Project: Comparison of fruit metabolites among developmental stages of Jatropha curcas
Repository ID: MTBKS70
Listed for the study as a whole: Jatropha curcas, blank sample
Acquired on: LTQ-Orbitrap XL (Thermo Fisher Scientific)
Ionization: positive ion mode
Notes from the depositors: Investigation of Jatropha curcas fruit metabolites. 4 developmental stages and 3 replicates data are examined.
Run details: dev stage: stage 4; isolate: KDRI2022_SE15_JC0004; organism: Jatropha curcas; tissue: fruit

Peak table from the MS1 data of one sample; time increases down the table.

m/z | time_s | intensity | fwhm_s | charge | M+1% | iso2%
236.178 | 1951 | 7.1e4 | 723 | - | - | -
553.261 | 1951 | 5.8e4 | 216 | - | - | -
821.406 | 1953 | 5.1e4 | 130 | - | - | -
534.936 | 1964 | 5.0e4 | 23 | - | - | -
450.269 | 1970 | 7.1e4 | 66 | - | - | -
535.271 | 1970 | 5.1e4 | 28 | - | - | -
191.164 | 1973 | 2.0e5 | 17 | 1 | 12 | -
214.180 | 1973 | 8.0e4 | 21 | 1 | 14 | -
309.206 | 1977 | 5.8e4 | 13 | 1 | 18 | -
235.175 | 1981 | 8.1e4 | 64 | - | - | -
449.266 | 1985 | 2.8e5 | 70 | - | - | -
431.256 | 1985 | 6.5e4 | 70 | - | - | -
466.293 | 1988 | 8.5e4 | 77 | - | - | -
102.128 | 2004 | 2.1e5 | 47 | - | - | -
235.185 | 2007 | 9.6e4 | 146 | - | - | -
235.175 | 2009 | 8.5e4 | 90 | - | - | -
293.211 | 2011 | 7.9e4 | 11 | 1 | 24 | -
102.034 | 2011 | 7.8e4 | 213 | - | - | -
811.919 | 2015 | 3.6e5 | 928 | - | - | -
177.034 | 2015 | 6.3e4 | 79 | - | - | -
288.290 | 2022 | 8.7e4 | 11 | 1 | 17 | -
316.285 | 2032 | 4.3e4 | 11 | - | - | -
235.187 | 2041 | 7.1e4 | 34 | - | - | -
417.240 | 2050 | 1.6e5 | 64 | - | - | -
227.125 | 2050 | 7.6e4 | 13 | - | - | -
457.232 | 2050 | 6.5e4 | 64 | - | - | -
205.143 | 2052 | 3.5e5 | 13 | 1 | 13 | -
222.170 | 2052 | 5.0e4 | 13 | - | - | -
337.274 | 2054 | 1.1e5 | 73 | 1 | 26 | -
250.201 | 2054 | 6.7e4 | 11 | - | - | -
223.096 | 2056 | 5.1e4 | 13 | - | - | -
288.290 | 2056 | 4.9e4 | 11 | - | - | -
316.284 | 2060 | 2.2e5 | 13 | 1 | 21 | -
452.277 | 2062 | 2.2e5 | 70 | 1 | 21 | -
235.175 | 2062 | 7.6e4 | 43 | - | - | -
343.295 | 2073 | 1.8e5 | 13 | 1 | 19 | -
112.087 | 2073 | 8.6e4 | 360 | - | - | -
345.060 | 2077 | 2.1e5 | 13 | 1 | 19 | -
304.285 | 2079 | 5.0e4 | 9 | - | - | -
464.421 | 2090 | 7.3e4 | 13 | 1 | 28 | -
235.187 | 2092 | 5.3e4 | 13 | - | - | -
1139.652 | 2095 | 1.9e5 | 491 | - | - | -
199.133 | 2101 | 4.7e4 | 13 | - | - | -
228.269 | 2107 | 1.6e5 | 17 | 1 | 17 | -
223.064 | 2110 | 1.3e5 | 15 | - | - | -
551.351 | 2110 | 1.3e5 | 515 | - | - | -
396.251 | 2120 | 5.2e4 | 13 | 1 | 19 | -
1140.655 | 2122 | 1.3e5 | 474 | - | - | -
541.615 | 2124 | 1.2e5 | 434 | - | - | -
235.175 | 2129 | 7.5e4 | 17 | - | - | -
415.198 | 2129 | 7.0e4 | 37 | - | - | -
553.595 | 2133 | 4.6e4 | 75 | - | - | -
273.254 | 2136 | 1.5e5 | 24 | 1 | 18 | -
250.178 | 2136 | 9.1e4 | 24 | 1 | 19 | -
266.152 | 2136 | 6.8e4 | 18 | 1 | 11 | -
546.612 | 2136 | 6.0e4 | 75 | - | - | -
534.937 | 2138 | 5.3e4 | 22 | - | - | -
235.175 | 2140 | 8.4e4 | 34 | - | - | -
235.185 | 2142 | 8.5e4 | 26 | 1 | 22 | -
545.944 | 2144 | 1.6e5 | 552 | - | - | -
318.300 | 2144 | 1.1e5 | 9 | - | - | -
546.319 | 2151 | 5.3e4 | 15 | 1 | 23 | -
1141.658 | 2159 | 4.8e4 | 428 | - | - | -
104.107 | 2165 | 1.1e5 | 17 | - | - | -
1125.685 | 2166 | 1.2e5 | 369 | - | - | -
249.211 | 2168 | 8.8e4 | 8 | - | - | -
534.937 | 2168 | 6.7e4 | 27 | 3 | 89 | -
173.154 | 2170 | 2.7e5 | 17 | 1 | 12 | -
249.200 | 2170 | 6.8e4 | 19 | - | - | -
287.162 | 2172 | 4.3e5 | 19 | 1 | 16 | 8
322.295 | 2172 | 4.4e4 | 21 | 1 | 22 | -
115.112 | 2174 | 9.5e4 | 16 | - | - | -
350.290 | 2174 | 5.0e4 | 15 | - | - | -
249.198 | 2176 | 4.5e4 | 16 | - | - | -
328.248 | 2180 | 1.4e5 | 11 | 1 | 21 | -
293.211 | 2180 | 1.3e5 | 13 | 1 | 17 | -
275.201 | 2180 | 8.2e4 | 11 | - | - | -
333.204 | 2180 | 5.6e4 | 11 | - | - | -
356.279 | 2182 | 5.0e4 | 11 | - | - | -
1148.599 | 2182 | 4.5e4 | 7 | 2 | 74 | -
659.364 | 2184 | 3.3e5 | 9 | 1 | 33 | 7
353.269 | 2184 | 3.0e5 | 11 | 1 | 23 | -
515.321 | 2184 | 1.3e5 | 9 | 1 | 37 | -
358.164 | 2184 | 1.2e5 | 11 | 2 | 28 | -
350.175 | 2184 | 4.6e4 | 9 | 2 | 30 | -
497.311 | 2185 | 3.4e5 | 11 | 1 | 28 | 3
699.356 | 2185 | 2.9e5 | 9 | 1 | 34 | 6
715.330 | 2185 | 1.2e5 | 11 | 1 | 38 | -
366.150 | 2185 | 6.4e4 | 11 | 2 | 42 | -
335.258 | 2185 | 4.9e4 | 9 | - | - | -
171.149 | 2189 | 1.9e5 | 80 | - | - | -
702.507 | 2197 | 6.7e4 | 130 | 1 | 44 | -
253.079 | 2205 | 4.7e5 | 12 | - | - | -
235.186 | 2205 | 6.9e4 | 75 | - | - | -
158.154 | 2205 | 6.0e4 | 15 | - | - | -
253.075 | 2207 | 1.7e5 | 13 | 1 | 21 | -
254.094 | 2207 | 1.5e5 | 8 | - | - | -
253.071 | 2207 | 1.3e5 | 13 | 1 | 26 | -
253.102 | 2207 | 1.2e5 | 13 | - | - | -
253.101 | 2207 | 1.1e5 | 7 | - | - | -
